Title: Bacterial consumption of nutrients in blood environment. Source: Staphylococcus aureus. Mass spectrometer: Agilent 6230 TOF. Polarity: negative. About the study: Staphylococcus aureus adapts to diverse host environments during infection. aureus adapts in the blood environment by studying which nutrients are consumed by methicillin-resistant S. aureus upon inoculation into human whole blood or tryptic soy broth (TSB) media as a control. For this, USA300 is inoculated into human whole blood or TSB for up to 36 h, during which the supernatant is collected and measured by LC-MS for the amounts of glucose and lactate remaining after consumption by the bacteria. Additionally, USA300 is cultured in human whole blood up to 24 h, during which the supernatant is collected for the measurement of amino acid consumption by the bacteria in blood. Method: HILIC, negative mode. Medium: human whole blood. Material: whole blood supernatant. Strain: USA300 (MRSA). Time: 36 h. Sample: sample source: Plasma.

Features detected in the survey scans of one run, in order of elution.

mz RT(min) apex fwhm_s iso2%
538.825 20.34 6.8e3 14 -
1037.996 20.36 8.6e3 14 -
468.866 20.38 8.4e3 8 -
436.883 20.39 1.3e4 234 -
252.920 20.39 1.0e4 29 -
285.914 20.39 9.1e3 60 -
413.907 20.39 8.4e3 93 -
212.949 20.41 1.6e4 14 -
290.928 20.41 1.2e4 55 -
371.884 20.41 6.6e3 20 -
582.846 20.43 1.0e4 27 -
324.918 20.43 6.6e3 33 -
336.914 20.44 1.0e4 4 -
568.854 20.44 8.0e3 35 -
266.967 20.44 8.0e3 11 -
237.952 20.44 6.5e3 6 -
420.869 20.46 8.4e3 9 -
567.851 20.46 6.4e3 4 -
437.876 20.48 8.0e3 50 -
268.972 20.49 6.8e3 29 -
233.924 20.51 1.0e4 213 -
393.895 20.51 8.8e3 43 -
460.854 20.51 6.5e3 12 -
246.939 20.51 6.4e3 17 -
424.885 20.53 8.6e3 39 -
482.833 20.53 7.2e3 66 -
179.942 20.53 7.0e3 183 -
336.911 20.54 1.1e4 13 -
315.923 20.54 1.1e4 275 -
344.916 20.54 8.0e3 13 -
464.846 20.54 7.1e3 51 -
211.952 20.58 1.3e4 9 -
212.951 20.59 1.6e4 21 -
567.860 20.59 7.5e3 77 -
413.910 20.59 7.5e3 12 -
1021.668 20.61 1.2e4 8 -
352.919 20.61 1.2e4 9 -
359.908 20.61 1.0e4 8 -
500.851 20.61 7.8e3 157 -
320.901 20.61 6.7e3 23 -
443.890 20.61 6.6e3 8 -
294.909 20.63 1.9e4 106 -
414.889 20.63 9.1e3 82 -
175.965 20.63 7.6e3 33 -
322.916 20.63 7.2e3 31 -
548.836 20.63 7.0e3 41 -
353.887 20.66 9.7e3 137 -
420.864 20.66 9.3e3 23 -
351.922 20.68 1.4e4 99 -
257.937 20.68 9.8e3 41 -
190.934 20.68 7.7e3 9 -
422.860 20.69 9.9e3 15 -
342.926 20.69 9.0e3 9 -
211.948 20.73 1.2e4 18 -
379.899 20.73 6.5e3 10 -
354.913 20.74 1.1e4 47 -
236.946 20.74 1.1e4 21 -
143.983 20.76 7.5e3 345 -
580.783 20.76 6.6e3 97 -
1021.646 20.77 1.3e4 6 -
318.929 20.79 1.9e4 61 -
444.880 20.79 1.0e4 21 -
612.836 20.79 7.3e3 14 -
344.920 20.81 8.3e3 17 -
359.913 20.84 1.2e4 25 -
446.870 20.86 1.0e4 44 -
424.883 20.86 8.9e3 16 -
250.948 20.87 7.3e3 14 -
206.966 20.87 7.1e3 14 -
460.859 20.87 7.0e3 15 -
128.979 20.89 1.4e4 183 -
420.868 20.89 9.2e3 17 -
375.845 20.89 6.5e3 41 -
274.942 20.91 2.3e4 84 -
289.934 20.91 1.2e4 20 -
90.148 20.91 1.2e4 31 -
448.862 20.91 6.9e3 92 -
379.906 20.91 6.6e3 7 -
458.886 20.91 6.5e3 15 -
388.886 20.92 9.3e3 228 -
444.872 20.92 9.2e3 10 -
237.949 20.94 8.1e3 137 -
268.904 20.94 8.0e3 26 -
324.918 20.96 7.4e3 11 -
360.904 20.97 1.6e4 90 -
284.935 20.97 1.6e4 7 -
582.845 20.97 9.8e3 9 -
342.925 20.97 9.5e3 10 -
568.858 20.97 7.8e3 9 -
1022.549 20.99 8.8e3 5 -
309.890 20.99 8.3e3 28 -
466.869 20.99 8.1e3 21 -
393.893 20.99 7.8e3 17 -
482.836 20.99 7.3e3 14 -
377.901 20.99 7.1e3 25 -
175.966 20.99 6.9e3 59 -
413.907 21.01 7.7e3 77 -
246.941 21.01 7.5e3 49 -
258.922 21.02 1.1e4 18 -
211.964 21.02 1.0e4 7 -
217.018 21.02 9.6e3 115 -
344.918 21.02 8.5e3 42 -
343.993 21.02 6.8e3 141 -
258.919 21.04 1.3e4 59 -
322.917 21.04 7.3e3 17 -
212.953 21.06 1.6e4 9 -
111.882 21.06 1.1e4 4 -
443.895 21.06 7.9e3 9 -
437.874 21.06 7.8e3 30 -
454.869 21.07 1.3e4 101 -
352.916 21.07 1.1e4 11 -
268.973 21.07 6.5e3 19 -
303.909 21.09 7.0e3 208 -
436.884 21.11 1.1e4 49 -
113.650 21.11 7.9e3 5 -
342.992 21.12 2.6e4 12 -
1021.662 21.12 1.3e4 6 -
482.830 21.12 7.9e3 16 -
250.951 21.12 7.4e3 7 -
612.837 21.12 6.4e3 6 -
318.930 21.14 2.0e4 20 -
252.921 21.14 1.2e4 12 -
420.863 21.14 1.1e4 42 -
435.855 21.14 9.1e3 325 -
424.888 21.14 8.4e3 18 -
90.152 21.16 1.2e4 11 -
446.873 21.16 9.1e3 9 -
552.855 21.16 7.7e3 7 -
306.931 21.16 7.1e3 52 -
359.911 21.17 1.0e4 40 -
212.950 21.19 1.6e4 23 -
90.146 21.19 1.3e4 15 -
342.988 21.21 2.2e4 5 -
367.882 21.21 1.0e4 93 -
548.840 21.21 6.5e3 33 -
285.913 21.22 9.7e3 54 -
1038.012 21.22 8.0e3 13 -
498.834 21.22 6.8e3 11 -
211.951 21.24 1.3e4 13 -
236.947 21.24 1.0e4 15 -
414.889 21.24 8.6e3 16 -
536.851 21.24 6.7e3 48 -
377.895 21.24 6.6e3 13 -
352.912 21.26 1.1e4 29 -
380.898 21.26 7.8e3 105 -
157.004 21.26 7.1e3 26 -
551.859 21.26 6.9e3 19 -
250.948 21.26 6.9e3 18 -
612.827 21.27 6.5e3 11 -
371.885 21.29 7.6e3 57 -
342.992 21.31 2.3e4 11 -
190.935 21.31 8.9e3 34 -
205.961 21.32 8.9e3 45 -
498.848 21.32 7.0e3 10 -
289.930 21.36 1.1e4 39 -
1022.563 21.36 9.2e3 16 -
268.975 21.36 7.7e3 8 -
393.895 21.36 7.6e3 15 -
257.932 21.37 9.9e3 31 -
444.879 21.37 9.5e3 71 -
551.866 21.37 8.0e3 13 -
464.844 21.37 7.7e3 47 -
460.856 21.37 7.6e3 36 -
246.943 21.37 7.6e3 17 -
205.959 21.37 6.8e3 9 -
320.900 21.39 6.9e3 57 -
211.930 21.44 1.4e4 14 -
268.904 21.44 8.0e3 47 -
351.922 21.46 1.4e4 54 -
211.965 21.46 1.3e4 14 -
1021.648 21.46 1.3e4 21 -
336.908 21.46 1.1e4 52 -
414.893 21.46 9.3e3 9 -
505.879 21.46 9.2e3 154 -
500.845 21.46 6.7e3 8 -
148.951 21.46 6.7e3 58 -
236.943 21.47 1.0e4 20 -
266.965 21.47 7.6e3 21 -
454.863 21.49 1.2e4 13 -
582.845 21.52 9.4e3 37 -
532.845 21.52 8.6e3 13 -
322.920 21.52 6.8e3 15 -
252.924 21.54 1.1e4 54 -
424.882 21.54 9.1e3 32 -
388.888 21.54 8.9e3 14 -
446.875 21.54 8.8e3 11 -
452.867 21.54 8.3e3 69 -
437.870 21.54 8.1e3 19 -
422.859 21.57 1.1e4 90 -
612.827 21.59 6.6e3 11 -
250.951 21.59 6.5e3 18 -
289.925 21.61 1.0e4 8 -
380.897 21.61 7.8e3 55 -
344.986 21.61 7.4e3 28 -
250.946 21.61 6.8e3 10 -
1022.540 21.62 9.1e3 9 -
340.909 21.62 8.2e3 30 -
190.936 21.62 7.3e3 9 -
324.919 21.64 6.6e3 12 -
274.942 21.66 2.3e4 108 -
